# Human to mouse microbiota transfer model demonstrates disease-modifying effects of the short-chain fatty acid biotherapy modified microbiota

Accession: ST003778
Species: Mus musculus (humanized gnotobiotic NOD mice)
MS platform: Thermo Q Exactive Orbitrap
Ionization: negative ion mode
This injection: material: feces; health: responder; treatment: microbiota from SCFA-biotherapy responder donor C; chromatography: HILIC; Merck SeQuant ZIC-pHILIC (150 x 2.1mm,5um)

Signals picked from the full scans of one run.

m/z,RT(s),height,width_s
493.3349,186,9.4e6,17
465.3038,186,3.0e7,19
491.3193,186,6.4e6,15
639.4949,187,6.0e6,17
552.4629,188,3.2e6,13
479.3194,189,5.5e6,17
653.5093,189,3.1e6,15
477.3039,190,9.3e6,16
475.2880,191,3.9e6,16
481.2984,192,1.2e7,16
483.3143,192,1.1e7,24
507.3133,192,7.2e6,16
509.3283,193,4.1e6,17
281.2744,196,4.5e6,5
311.2956,197,5.3e6,21
281.2806,197,8.6e6,8
482.3014,197,3.9e6,16
283.2651,198,1.2e8,60
309.2798,198,2.5e7,22
493.2934,198,1.7e7,47
331.2641,198,7.8e6,26
321.2792,198,4.0e6,12
327.2328,199,1.7e8,42
329.2488,199,7.4e7,43
305.2486,199,3.5e7,47
279.1819,199,1.3e7,9
281.2159,199,1.1e7,18
495.3094,199,8.6e6,13
365.2689,199,6.4e6,33
279.2926,199,6.3e6,9
281.2905,199,6.2e6,8
295.2638,199,4.8e6,13
307.2645,201,9.3e6,43
310.2832,201,7.8e6,28
467.2769,202,7.7e6,32
277.2013,202,4.6e6,7
304.2362,203,1.4e7,37
285.2433,203,6.0e6,29
564.5055,203,4.8e6,12
269.2487,204,2.1e7,53
257.2391,204,1.5e7,52
265.1480,204,4.3e6,8
279.1769,205,1.2e7,7
509.2879,205,7.3e6,41
494.2960,205,5.1e6,38
211.1339,205,4.5e6,17
281.2485,206,1.4e9,61
561.4875,206,2.7e7,29
560.4750,206,1.3e7,21
537.4864,206,1.0e7,14
536.4751,206,6.8e6,12
483.2727,206,4.1e6,10
279.2327,206,3.0e9,55
303.2329,206,5.5e7,41
301.2172,206,4.4e7,29
563.5018,206,1.1e7,20
523.4712,206,6.0e6,27
92.0659,206,3.2e6,17
243.2232,207,1.2e7,33
343.2277,207,6.6e6,33
295.2641,207,6.4e6,24
281.1970,207,6.1e6,14
351.2541,207,5.8e6,24
270.2517,207,5.8e6,34
275.2016,207,5.1e6,22
255.2328,208,7.8e8,55
253.2171,208,8.6e7,47
559.4726,208,2.9e7,25
633.5092,208,1.8e7,36
635.5243,208,1.7e7,33
535.4722,208,1.4e7,24
485.1777,208,9.5e6,17
465.2626,208,7.1e6,28
595.4927,208,6.8e6,14
327.2130,208,5.6e6,22
277.2172,209,2.6e8,50
267.2329,209,2.3e7,58
521.4565,209,1.2e7,14
309.2225,209,7.2e6,75
557.4560,209,6.2e6,24
379.1408,209,3.7e6,14
378.1740,210,2.3e7,28
392.1532,210,1.6e7,18
239.2014,210,6.5e6,22
299.2591,211,7.5e7,40
254.2206,211,1.6e7,33
255.2779,211,4.2e6,7
241.2172,212,7.1e8,50
227.2015,212,1.1e8,35
297.2433,212,8.8e7,39
279.1821,212,1.4e7,12
279.2740,212,1.3e7,32
265.2168,212,5.9e6,24
295.2278,213,3.7e7,36
281.2807,213,1.0e7,9
491.2780,213,7.4e6,27
277.2013,213,5.7e6,14
637.5384,213,5.5e6,36
300.2624,214,2.1e7,18
378.1373,214,1.3e7,22
255.2608,214,6.2e6,13
269.2121,214,6.2e6,17
213.1858,215,2.4e7,17
501.1727,215,6.8e6,31
497.4574,215,4.5e6,12
225.1856,215,4.2e6,9
553.3185,216,4.5e6,22
397.1879,216,3.7e6,9
279.2648,217,2.3e7,40
279.1915,217,9.8e6,34
162.0230,218,7.6e6,13
609.5093,218,5.2e6,16
271.2279,219,2.0e7,23
293.2119,219,1.6e7,35
396.1846,219,1.1e7,22
279.1730,219,7.2e6,5
355.2848,219,5.7e6,26
281.2990,219,5.6e6,12
382.1689,219,5.5e6,23
251.2015,219,5.3e6,30
214.1894,219,4.8e6,8
507.3130,219,4.1e6,33
483.2735,219,3.6e6,11
199.1701,220,2.5e7,14
380.1529,220,1.2e7,14
92.0656,220,3.5e6,14
313.2384,221,4.7e7,18
486.2242,221,9.4e6,13
185.1544,221,3.9e6,9
493.3309,221,3.6e6,38
354.2726,223,4.4e6,5
394.1688,224,1.8e7,23
496.2702,224,6.1e6,52
488.2749,224,5.7e6,20
171.1388,224,3.8e6,11
279.1821,225,1.4e7,10
281.1974,225,5.9e6,11
469.2561,225,3.4e6,16
408.1480,225,3.5e6,13
279.2584,227,9.5e6,23
281.2807,227,7.4e6,36
320.2283,227,4.5e6,17
315.2540,228,3.0e7,26
531.2998,228,9.7e6,52
281.1305,229,4.5e6,15
211.1338,230,4.2e6,46
157.1233,232,1.5e7,12
394.1323,232,6.4e6,18
412.1795,233,8.3e6,17
482.2522,233,5.3e6,36
491.3188,233,3.5e6,18
532.3019,233,3.1e6,15
478.2936,235,4.6e6,38
365.2691,235,4.4e6,22
327.2528,235,3.7e6,23
483.2730,235,3.6e6,6
595.4934,236,3.8e6,34
293.1758,236,3.6e6,19
498.2891,237,1.1e7,48
571.2876,237,4.0e6,39
486.3302,237,3.7e6,47
476.2778,238,4.8e6,35
375.2908,238,3.9e6,37
277.2013,238,3.3e6,10
310.2834,239,4.6e6,32
155.6094,241,4.3e6,10
312.2272,241,4.2e6,47
287.2228,242,4.9e6,34
275.2019,242,3.7e6,22
609.5087,243,4.1e6,23
484.3163,243,3.1e6,37
311.2226,244,1.5e7,48
453.2823,244,1.0e7,45
532.3023,244,3.3e6,8
155.1077,246,1.7e7,39
279.1818,246,1.0e7,4
389.2699,246,6.9e6,48
466.3057,247,3.2e6,28
458.3716,248,8.4e6,47
452.2780,249,4.3e7,46
353.2694,250,1.0e7,79
403.2695,250,7.3e6,35
293.1759,250,3.0e6,18
331.2485,252,6.6e6,40
485.3266,253,8.8e6,54
438.2621,253,6.0e7,41
281.2994,253,4.6e6,23
242.1761,253,3.6e6,14
556.3267,254,5.7e6,41
322.2750,255,3.9e6,58
354.2730,255,3.2e6,38
565.2828,257,5.0e6,38
649.3444,257,4.6e6,33
425.2505,257,3.8e6,28
279.1820,259,1.1e7,8
281.1974,259,5.8e6,9
512.2682,260,1.4e7,36
457.3682,262,2.2e7,46
375.1839,262,3.1e6,33
499.3046,263,6.5e6,60
